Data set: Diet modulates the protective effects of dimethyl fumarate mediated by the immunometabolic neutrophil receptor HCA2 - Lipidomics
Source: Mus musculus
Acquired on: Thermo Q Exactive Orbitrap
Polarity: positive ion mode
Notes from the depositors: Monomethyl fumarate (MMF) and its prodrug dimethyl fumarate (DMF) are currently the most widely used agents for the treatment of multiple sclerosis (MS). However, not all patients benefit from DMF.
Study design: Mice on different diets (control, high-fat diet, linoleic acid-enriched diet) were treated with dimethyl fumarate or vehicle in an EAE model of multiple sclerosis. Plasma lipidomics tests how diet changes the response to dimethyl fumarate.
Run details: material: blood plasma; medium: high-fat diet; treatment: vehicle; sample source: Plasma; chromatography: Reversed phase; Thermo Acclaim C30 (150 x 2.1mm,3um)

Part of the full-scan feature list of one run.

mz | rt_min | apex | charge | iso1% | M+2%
773.9556 | 1.20 | 1.1e7 | 2 | 114 | -
543.0006 | 1.20 | 1.0e7 | - | - | -
892.5332 | 1.20 | 9.8e6 | 2 | 71 | -
498.3065 | 1.20 | 8.9e6 | - | - | -
795.9684 | 1.20 | 8.7e6 | 1 | 32 | -
544.3182 | 1.20 | 7.5e6 | - | - | -
914.5458 | 1.20 | 7.2e6 | 2 | 82 | -
721.4161 | 1.20 | 6.2e6 | - | - | -
584.3517 | 1.20 | 5.8e6 | 2 | 81 | -
1150.6701 | 1.20 | 5.3e6 | - | - | -
730.4309 | 1.20 | 5.1e6 | - | - | -
529.6429 | 1.20 | 5.0e6 | - | - | -
674.8807 | 1.25 | 9.5e6 | 2 | 113 | -
727.3960 | 1.25 | 8.2e6 | 2 | 46 | -
481.2576 | 1.25 | 8.0e6 | - | - | -
558.6587 | 1.25 | 8.0e6 | - | - | -
837.4607 | 1.25 | 7.5e6 | - | - | -
829.4717 | 1.25 | 6.9e6 | - | - | -
541.2576 | 1.25 | 6.8e6 | - | - | -
771.9230 | 1.25 | 6.5e6 | - | - | -
850.9840 | 1.25 | 6.4e6 | 1 | 51 | -
682.8680 | 1.25 | 6.3e6 | 2 | 79 | -
749.9093 | 1.25 | 6.2e6 | - | - | -
630.8551 | 1.25 | 6.2e6 | 2 | 85 | -
880.9842 | 1.25 | 5.4e6 | 2 | 78 | -
573.3334 | 1.25 | 5.3e6 | - | - | -
608.8416 | 1.25 | 5.0e6 | - | - | -
569.3102 | 1.25 | 4.5e6 | - | - | -
639.3439 | 1.25 | 4.5e6 | - | - | -
543.9842 | 1.25 | 3.6e6 | - | - | -
629.3087 | 1.25 | 3.2e6 | - | - | -
653.3309 | 1.25 | 2.6e6 | - | - | -
814.9449 | 1.27 | 1.1e7 | - | - | -
792.9328 | 1.27 | 9.7e6 | 2 | 100 | -
619.3061 | 1.27 | 9.4e6 | - | - | -
963.5266 | 1.27 | 8.5e6 | 2 | 96 | -
652.8683 | 1.27 | 7.8e6 | - | - | -
660.8553 | 1.27 | 7.6e6 | 2 | 52 | -
1155.6233 | 1.27 | 7.5e6 | - | - | -
1111.5983 | 1.27 | 7.5e6 | - | - | -
1567.8291 | 1.27 | 7.4e6 | 1 | 73 | -
671.8215 | 1.27 | 7.3e6 | - | - | -
1551.8562 | 1.27 | 7.1e6 | 1 | 76 | -
994.0266 | 1.27 | 6.9e6 | - | - | -
719.9109 | 1.27 | 6.3e6 | - | - | -
1595.8826 | 1.27 | 4.6e6 | 1 | 70 | -
1640.9137 | 1.27 | 4.1e6 | - | - | -
829.4344 | 1.27 | 4.0e6 | - | - | -
757.3535 | 1.27 | 3.9e6 | - | - | -
736.4281 | 1.27 | 3.6e6 | - | - | -
903.4999 | 1.27 | 3.0e6 | - | - | -
1215.6237 | 1.31 | 1.0e7 | 1 | 73 | -
1523.8025 | 1.31 | 9.9e6 | 1 | 83 | -
1463.8065 | 1.31 | 9.9e6 | 1 | 78 | -
1507.8320 | 1.31 | 8.6e6 | 1 | 92 | -
305.1543 | 1.31 | 6.7e6 | - | - | -
567.2928 | 1.31 | 6.6e6 | - | - | -
858.9716 | 1.31 | 6.5e6 | 2 | 99 | -
1127.5720 | 1.31 | 5.8e6 | - | - | -
1083.5456 | 1.31 | 5.4e6 | - | - | -
1067.5746 | 1.31 | 4.3e6 | - | - | -
697.3565 | 1.31 | 3.8e6 | - | - | -
872.9980 | 1.31 | 3.8e6 | - | - | -
593.3333 | 1.31 | 3.4e6 | - | - | -
836.9580 | 1.35 | 7.5e6 | - | - | -
321.1605 | 1.35 | 5.1e6 | - | - | -
707.9173 | 1.40 | 3.1e6 | - | - | -
513.1596 | 1.44 | 4.1e6 | - | - | -
796.4693 | 1.44 | 3.0e6 | - | - | -
515.1564 | 1.44 | 2.4e6 | - | - | -
331.0423 | 1.49 | 2.1e6 | - | - | -
471.1851 | 1.49 | 1.7e6 | 1 | 28 | -
865.0480 | 1.49 | 1.3e6 | - | - | -
607.1587 | 1.49 | 1.2e6 | - | - | -
821.0233 | 1.49 | 1.1e6 | - | - | -
302.0172 | 1.49 | 9.9e5 | - | - | -
427.2636 | 1.53 | 9.6e6 | 1 | 29 | -
779.3327 | 1.53 | 1.2e6 | - | - | -
387.2712 | 1.53 | 9.0e5 | - | - | -
561.2740 | 1.53 | 8.2e5 | - | - | -
346.0067 | 1.53 | 8.2e5 | - | - | -
444.2405 | 1.53 | 7.7e5 | - | - | -
369.2608 | 1.53 | 7.0e5 | - | - | -
533.1225 | 1.53 | 6.1e5 | - | - | -
865.5510 | 1.53 | 4.8e5 | - | - | -
277.2142 | 1.53 | 3.8e5 | - | - | -
887.5630 | 1.53 | 3.7e5 | - | - | -
490.1936 | 1.57 | 5.6e6 | 1 | 24 | 55
504.1683 | 1.57 | 5.1e6 | 1 | 29 | 35
495.1489 | 1.57 | 2.4e6 | 1 | 25 | 68
467.2695 | 1.57 | 1.5e6 | 1 | 35 | -
353.2272 | 1.57 | 1.3e6 | - | - | -
321.2400 | 1.57 | 1.3e6 | - | - | -
250.1759 | 1.57 | 1.1e6 | - | - | -
511.1228 | 1.57 | 9.7e5 | - | - | -
513.1201 | 1.57 | 9.0e5 | - | - | -
531.1262 | 1.57 | 8.4e5 | - | - | -
279.0917 | 1.57 | 7.8e5 | - | - | -
908.5730 | 1.57 | 7.2e5 | - | - | -
623.1313 | 1.57 | 4.9e5 | - | - | -
641.4120 | 1.57 | 4.8e5 | - | - | -
754.4770 | 1.57 | 4.5e5 | 1 | 67 | -
776.4951 | 1.57 | 4.4e5 | - | - | -
526.1699 | 1.57 | 3.7e5 | - | - | -
464.2800 | 1.57 | 3.6e5 | - | - | -
611.7262 | 1.57 | 3.5e5 | - | - | -
627.0703 | 1.57 | 2.1e5 | - | - | -
287.0530 | 1.57 | 1.9e5 | - | - | -
501.2858 | 1.60 | 2.8e6 | 1 | 32 | -
512.3310 | 1.60 | 2.7e6 | 1 | 30 | -
302.1476 | 1.60 | 1.6e6 | - | - | -
389.1544 | 1.60 | 1.4e6 | - | - | -
289.1048 | 1.60 | 1.2e6 | - | - | -
842.5331 | 1.60 | 1.0e6 | 1 | 43 | -
295.2246 | 1.60 | 7.2e5 | - | - | -
335.1463 | 1.60 | 7.0e5 | - | - | -
405.1279 | 1.60 | 6.9e5 | - | - | -
669.3210 | 1.60 | 5.7e5 | - | - | -
494.1871 | 1.60 | 4.7e5 | - | - | -
350.1471 | 1.60 | 4.6e5 | - | - | -
694.2063 | 1.60 | 4.6e5 | - | - | -
369.2011 | 1.60 | 4.2e5 | - | - | -
324.1294 | 1.60 | 4.0e5 | - | - | -
715.1334 | 1.60 | 4.0e5 | - | - | -
799.5127 | 1.60 | 3.4e5 | - | - | -
518.3203 | 1.60 | 3.0e5 | - | - | -
622.1664 | 1.60 | 2.7e5 | - | - | -
429.1813 | 1.60 | 2.7e5 | - | - | -
550.2870 | 1.60 | 2.5e5 | - | - | -
603.1248 | 1.62 | 1.3e6 | 1 | 30 | 98
587.1510 | 1.62 | 1.2e6 | 1 | 23 | 80
534.3136 | 1.62 | 6.3e5 | - | - | -
607.1191 | 1.62 | 5.4e5 | - | - | -
536.3310 | 1.62 | 5.1e5 | - | - | -
620.1694 | 1.62 | 5.0e5 | - | - | -
771.4812 | 1.62 | 4.6e5 | - | - | -
705.2963 | 1.62 | 4.4e5 | - | - | -
439.2748 | 1.62 | 3.7e5 | - | - | -
641.0988 | 1.62 | 3.3e5 | - | - | -
261.1448 | 1.62 | 1.8e5 | - | - | -
582.1959 | 1.67 | 4.5e6 | 1 | 34 | 95
586.1892 | 1.67 | 1.3e6 | - | - | -
301.0959 | 1.67 | 6.0e5 | - | - | -
591.1454 | 1.67 | 4.3e5 | - | - | -
618.1722 | 1.67 | 4.0e5 | - | - | -
453.1641 | 1.67 | 4.0e5 | - | - | -
471.2639 | 1.67 | 3.3e5 | - | - | -
264.1939 | 1.67 | 3.0e5 | - | - | -
317.0536 | 1.67 | 2.9e5 | - | - | -
833.5279 | 1.67 | 2.6e5 | 2 | 86 | -
419.2374 | 1.67 | 2.5e5 | - | - | -
627.1216 | 1.67 | 2.4e5 | - | - | -
667.0950 | 1.67 | 1.8e5 | - | - | -
316.1632 | 1.71 | 1.0e6 | 1 | 22 | -
344.2770 | 1.71 | 5.7e5 | - | - | -
611.3130 | 1.71 | 5.6e5 | - | - | -
368.2769 | 1.71 | 5.5e5 | - | - | -
435.2115 | 1.71 | 4.6e5 | - | - | -
415.2087 | 1.71 | 4.0e5 | - | - | -
734.3848 | 1.71 | 3.8e5 | - | - | -
303.1203 | 1.71 | 3.0e5 | - | - | -
877.5534 | 1.71 | 3.0e5 | 2 | 59 | -
797.2993 | 1.71 | 2.3e5 | - | - | -
698.0253 | 1.71 | 2.3e5 | - | - | -
437.1903 | 1.71 | 2.2e5 | - | - | -
905.9014 | 1.71 | 1.9e5 | - | - | -
379.1277 | 1.75 | 3.1e6 | 1 | 22 | 9
409.2531 | 1.75 | 3.0e6 | 1 | 26 | -
425.2268 | 1.75 | 2.8e6 | 1 | 25 | -
358.1984 | 1.75 | 2.0e6 | 1 | 22 | -
513.2745 | 1.75 | 7.5e5 | 1 | 34 | -
753.4713 | 1.75 | 7.0e5 | - | - | -
761.3220 | 1.75 | 6.8e5 | 1 | 46 | 37
695.1271 | 1.75 | 3.9e5 | - | - | -
365.2745 | 1.75 | 3.3e5 | - | - | -
343.2927 | 1.75 | 2.8e5 | - | - | -
542.3182 | 1.75 | 2.7e5 | 1 | 53 | -
583.2504 | 1.75 | 2.5e5 | - | - | -
316.2224 | 1.75 | 2.3e5 | - | - | -
812.0163 | 1.75 | 2.3e5 | - | - | -
538.3464 | 1.75 | 2.1e5 | - | - | -
653.4552 | 1.75 | 1.9e5 | - | - | -
351.2502 | 1.75 | 1.8e5 | - | - | -
461.2033 | 1.75 | 1.7e5 | - | - | -
674.1979 | 1.79 | 2.0e6 | 1 | 24 | -
697.1242 | 1.79 | 5.2e5 | - | - | -
636.1619 | 1.79 | 2.8e5 | - | - | -
856.0425 | 1.79 | 2.4e5 | - | - | -
411.2694 | 1.79 | 2.3e5 | - | - | -
921.5801 | 1.79 | 2.3e5 | 2 | 63 | -
445.2291 | 1.79 | 2.2e5 | - | - | -
549.3313 | 1.79 | 2.1e5 | - | - | -
939.5732 | 1.79 | 1.9e5 | - | - | -
683.1479 | 1.79 | 1.9e5 | - | - | -
676.1948 | 1.81 | 2.6e6 | 1 | 27 | 49
712.1714 | 1.81 | 3.8e5 | 1 | 29 | 58
681.1503 | 1.81 | 3.5e5 | - | - | -
680.1895 | 1.81 | 2.9e5 | - | - | -
679.1534 | 1.81 | 2.5e5 | - | - | -
699.1216 | 1.81 | 2.5e5 | - | - | -
769.4433 | 1.81 | 2.3e5 | - | - | -
367.2426 | 1.81 | 1.9e5 | - | - | -
540.3619 | 1.83 | 8.6e5 | 1 | 34 | -
394.2919 | 1.83 | 6.4e5 | 1 | 23 | -
703.3146 | 1.83 | 3.3e5 | - | - | -
596.2724 | 1.83 | 2.5e5 | - | - | -
560.3307 | 1.86 | 4.6e5 | - | - | -
848.3685 | 1.86 | 2.9e5 | 1 | 46 | 68
901.0773 | 1.86 | 2.8e5 | - | - | -
650.4195 | 1.86 | 2.6e5 | - | - | -
853.3234 | 1.86 | 2.6e5 | 1 | 47 | 74
705.3116 | 1.86 | 2.3e5 | - | - | -
635.7449 | 1.86 | 2.2e5 | 3 | 84 | -
679.7711 | 1.86 | 1.7e5 | 3 | 98 | -
370.2920 | 1.88 | 1.5e6 | 1 | 22 | -
337.2321 | 1.88 | 2.1e5 | - | - | -
534.3149 | 1.90 | 7.0e5 | - | - | -
621.0695 | 1.93 | 2.0e5 | - | - | -
665.0957 | 1.93 | 1.9e5 | - | - | -
335.2165 | 1.95 | 2.1e6 | 1 | 19 | -
351.1903 | 1.95 | 1.1e6 | 1 | 19 | -
768.1971 | 1.95 | 1.1e6 | 1 | 31 | 57
766.1998 | 1.95 | 6.5e5 | 1 | 27 | -
413.2841 | 1.95 | 4.0e5 | 1 | 24 | -
318.2377 | 1.95 | 3.8e5 | - | - | -
679.4344 | 1.95 | 3.7e5 | - | - | -
856.5495 | 1.95 | 3.6e5 | 2 | 91 | -
878.5632 | 1.95 | 3.3e5 | 2 | 79 | -
347.0146 | 1.95 | 2.5e5 | - | - | -
772.1914 | 1.95 | 2.5e5 | - | - | -
593.3017 | 1.95 | 2.0e5 | - | - | -
466.2893 | 1.95 | 1.9e5 | - | - | -
415.2016 | 1.95 | 1.9e5 | - | - | -
790.5107 | 1.95 | 1.8e5 | 1 | 49 | -
450.2006 | 1.95 | 1.8e5 | - | - | -
439.2745 | 1.98 | 3.4e6 | 1 | 31 | 3
396.3078 | 1.98 | 5.9e5 | 1 | 27 | -
834.5372 | 1.98 | 2.7e5 | 2 | 95 | -
813.0250 | 1.98 | 1.7e5 | - | - | -
321.2386 | 2.07 | 2.3e5 | - | - | -
407.1758 | 2.09 | 3.3e5 | - | - | -
440.3337 | 2.09 | 1.9e5 | - | - | -
305.2452 | 2.12 | 5.8e5 | 1 | 23 | -
536.3312 | 2.12 | 5.1e5 | 1 | 27 | -
564.2473 | 2.12 | 1.7e5 | - | - | -
860.2002 | 2.14 | 3.2e5 | - | - | -
721.3299 | 2.14 | 2.2e5 | - | - | -
716.3750 | 2.14 | 2.2e5 | 1 | 49 | -
737.3038 | 2.14 | 2.1e5 | - | - | -
394.3290 | 2.16 | 1.5e6 | 1 | 27 | -
514.2887 | 2.16 | 6.1e5 | 1 | 30 | -
862.1973 | 2.16 | 2.9e5 | 1 | 53 | -
588.3024 | 2.16 | 2.9e5 | - | - | -
564.3027 | 2.16 | 1.9e5 | - | - | -
836.7665 | 2.16 | 1.9e5 | - | - | -
455.2699 | 2.19 | 7.1e6 | 1 | 31 | 4
372.3084 | 2.19 | 2.5e6 | 1 | 22 | -
422.3237 | 2.19 | 4.4e5 | - | - | -
320.2538 | 2.19 | 1.9e5 | - | - | -
957.8386 | 2.22 | 1.9e5 | - | - | -
371.3244 | 2.22 | 1.8e5 | - | - | -
492.3058 | 2.24 | 2.1e6 | 1 | 24 | -
881.5497 | 2.24 | 6.9e5 | - | - | -
936.0765 | 2.24 | 3.8e5 | - | - | -
970.1041 | 2.24 | 3.5e5 | - | - | -
885.3015 | 2.24 | 3.3e5 | - | - | -
822.5157 | 2.24 | 3.0e5 | - | - | -
689.9365 | 2.24 | 2.5e5 | - | - | -
871.2967 | 2.24 | 2.3e5 | - | - | -
948.9223 | 2.24 | 2.0e5 | - | - | -
1105.6768 | 2.24 | 1.7e5 | - | - | -
556.2773 | 2.27 | 2.2e6 | 1 | 29 | -
739.4931 | 2.27 | 2.0e6 | 1 | 42 | 13
904.8972 | 2.27 | 3.6e5 | - | - | -
919.2367 | 2.27 | 3.6e5 | 3 | 114 | -
979.6001 | 2.27 | 2.4e5 | 1 | 79 | -
934.9161 | 2.27 | 2.0e5 | - | - | -
872.5340 | 2.27 | 1.8e5 | - | - | -
540.3035 | 2.30 | 8.6e6 | 1 | 28 | -
490.2881 | 2.30 | 4.1e6 | 1 | 25 | -
481.2302 | 2.30 | 2.8e6 | 1 | 24 | -
500.3112 | 2.30 | 1.9e6 | 1 | 34 | -
450.2955 | 2.30 | 1.1e6 | - | - | -
643.2824 | 2.30 | 8.7e5 | - | - | -
506.2620 | 2.30 | 8.3e5 | - | - | -
301.1393 | 2.30 | 3.6e5 | - | - | -
946.8330 | 2.30 | 3.6e5 | - | - | -
665.2651 | 2.30 | 3.6e5 | - | - | -
826.0119 | 2.30 | 3.4e5 | - | - | -
1110.6874 | 2.30 | 3.1e5 | - | - | -
1083.4131 | 2.30 | 2.8e5 | - | - | -
800.0009 | 2.30 | 2.7e5 | 2 | 75 | -
963.2619 | 2.30 | 2.6e5 | - | - | -
815.0063 | 2.30 | 2.3e5 | - | - | -
905.5672 | 2.30 | 2.2e5 | - | - | -
398.3243 | 2.34 | 2.6e6 | - | - | -
603.2901 | 2.34 | 1.7e6 | - | - | -
621.3008 | 2.34 | 1.5e6 | - | - | -
1057.6179 | 2.34 | 1.1e6 | - | - | -
892.5558 | 2.34 | 1.0e6 | - | - | -
471.2653 | 2.34 | 8.0e5 | - | - | -
506.3211 | 2.34 | 7.7e5 | - | - | -
530.3212 | 2.34 | 7.4e5 | - | - | -
712.2007 | 2.34 | 7.2e5 | - | - | -
903.0594 | 2.34 | 6.2e5 | - | - | -
578.2639 | 2.34 | 5.9e5 | - | - | -
860.8708 | 2.34 | 5.0e5 | - | - | -
870.2903 | 2.34 | 4.4e5 | - | - | -
985.6220 | 2.34 | 4.3e5 | - | - | -
690.1882 | 2.34 | 4.0e5 | - | - | -
777.9872 | 2.34 | 3.5e5 | - | - | -
1033.6190 | 2.38 | 1.6e6 | - | - | -
957.5937 | 2.38 | 1.5e6 | - | - | -
532.2775 | 2.38 | 1.3e6 | - | - | -
925.8272 | 2.38 | 1.1e6 | - | - | -
860.5385 | 2.38 | 1.0e6 | 1 | 24 | -
1107.6357 | 2.38 | 9.3e5 | - | - | -
937.0841 | 2.38 | 8.8e5 | - | - | -
1133.6489 | 2.43 | 1.1e7 | 1 | 67 | -
1059.6334 | 2.43 | 6.2e6 | 1 | 64 | -
516.3037 | 2.43 | 5.2e6 | - | - | -
582.2925 | 2.43 | 5.0e6 | 1 | 32 | -
606.2926 | 2.43 | 4.3e6 | - | - | -
476.3113 | 2.43 | 3.1e6 | - | - | -
531.2456 | 2.43 | 2.8e6 | 1 | 25 | -
1084.6380 | 2.43 | 2.7e6 | - | - | -
457.2302 | 2.43 | 1.6e6 | - | - | -
884.2156 | 2.43 | 1.6e6 | - | - | -
1011.6361 | 2.43 | 1.6e6 | - | - | -
756.2271 | 2.43 | 1.2e6 | - | - | -
914.8217 | 2.43 | 1.2e6 | - | - | -
744.7158 | 2.43 | 1.0e6 | - | - | -
711.4474 | 2.43 | 8.4e5 | - | - | -
756.9833 | 2.43 | 7.5e5 | - | - | -
837.7750 | 2.43 | 5.4e5 | - | - | -
512.3322 | 2.45 | 8.8e6 | 1 | 28 | -
550.3260 | 2.45 | 5.1e6 | 1 | 51 | -
1035.6343 | 2.45 | 5.1e6 | 1 | 70 | -
448.3399 | 2.45 | 2.1e6 | - | - | -
898.8938 | 2.45 | 1.4e6 | - | - | -
826.1884 | 2.45 | 1.2e6 | - | - | -
810.5067 | 2.45 | 1.1e6 | - | - | -
859.7883 | 2.45 | 1.0e6 | - | - | -
424.3396 | 2.49 | 4.6e6 | - | - | -
507.2457 | 2.49 | 4.4e6 | - | - | -
1097.6498 | 2.49 | 3.4e6 | - | - | -
1357.8143 | 2.49 | 2.8e6 | - | - | -
1114.6763 | 2.49 | 2.6e6 | - | - | -
869.5400 | 2.49 | 1.5e6 | - | - | -
825.5137 | 2.49 | 1.2e6 | - | - | -
1628.9786 | 2.53 | 5.5e6 | 1 | 145 | -
1101.6211 | 2.53 | 3.6e6 | - | - | -
854.5301 | 2.53 | 2.2e6 | - | - | -
898.5573 | 2.53 | 2.1e6 | - | - | -
1345.8161 | 2.60 | 3.2e6 | - | - | -
1103.6315 | 2.60 | 2.1e6 | - | - | -
913.2348 | 2.60 | 1.7e6 | 3 | 105 | -
1604.9789 | 2.65 | 9.1e6 | 1 | 82 | 69
502.2898 | 2.65 | 8.1e6 | 1 | 28 | -
1558.9961 | 2.65 | 8.1e6 | 1 | 82 | -
337.2713 | 2.65 | 2.4e6 | - | - | -
871.0472 | 2.65 | 2.0e6 | - | - | -
926.3279 | 2.65 | 1.9e6 | - | - | -
1580.9800 | 2.68 | 1.1e7 | 1 | 105 | 97
1001.6525 | 2.68 | 6.8e6 | - | - | -
1333.8157 | 2.68 | 4.0e6 | 2 | 86 | -
840.1916 | 2.68 | 1.7e6 | - | - | -
1077.6219 | 2.73 | 6.3e6 | 1 | 97 | 66
1022.6290 | 2.73 | 1.9e6 | - | - | -
800.0007 | 2.73 | 1.8e6 | - | - | -
903.8123 | 2.73 | 1.4e6 | - | - | -
558.2921 | 2.77 | 7.5e6 | - | - | -
399.2069 | 2.77 | 3.6e6 | - | - | -
833.5230 | 2.77 | 1.7e6 | - | - | -
1007.9570 | 2.77 | 1.0e6 | - | - | -
778.7411 | 2.82 | 2.3e6 | - | - | -
788.9942 | 2.82 | 2.2e6 | - | - | -
822.5163 | 2.82 | 1.9e6 | - | - | -
767.9885 | 2.82 | 1.1e6 | - | - | -
508.3365 | 2.85 | 7.3e6 | 1 | 27 | -
789.2458 | 2.85 | 3.0e6 | - | - | -
1113.6752 | 2.85 | 2.9e6 | - | - | -
777.9881 | 2.85 | 2.9e6 | 2 | 83 | -
712.4522 | 2.85 | 2.8e6 | - | - | -
1075.6678 | 2.85 | 2.2e6 | - | - | -
756.7291 | 2.85 | 2.1e6 | 2 | 77 | -
859.5354 | 2.85 | 1.7e6 | - | - | -
822.2641 | 2.85 | 1.4e6 | - | - | -
937.3348 | 2.85 | 1.3e6 | - | - | -
876.5507 | 2.85 | 1.3e6 | - | - | -
1046.3173 | 2.85 | 1.1e6 | - | - | -
1022.9683 | 2.85 | 9.8e5 | - | - | -
1115.6954 | 2.89 | 6.6e6 | 1 | 74 | -
1137.6783 | 2.89 | 3.2e6 | 1 | 59 | -
723.7092 | 2.89 | 2.3e6 | 2 | 113 | -
800.5048 | 2.89 | 2.3e6 | - | - | -
987.2825 | 2.89 | 2.2e6 | 3 | 192 | -
509.2603 | 2.89 | 1.3e6 | - | - | -
1105.6387 | 2.89 | 1.1e6 | - | - | -
801.0075 | 2.89 | 8.6e5 | - | - | -
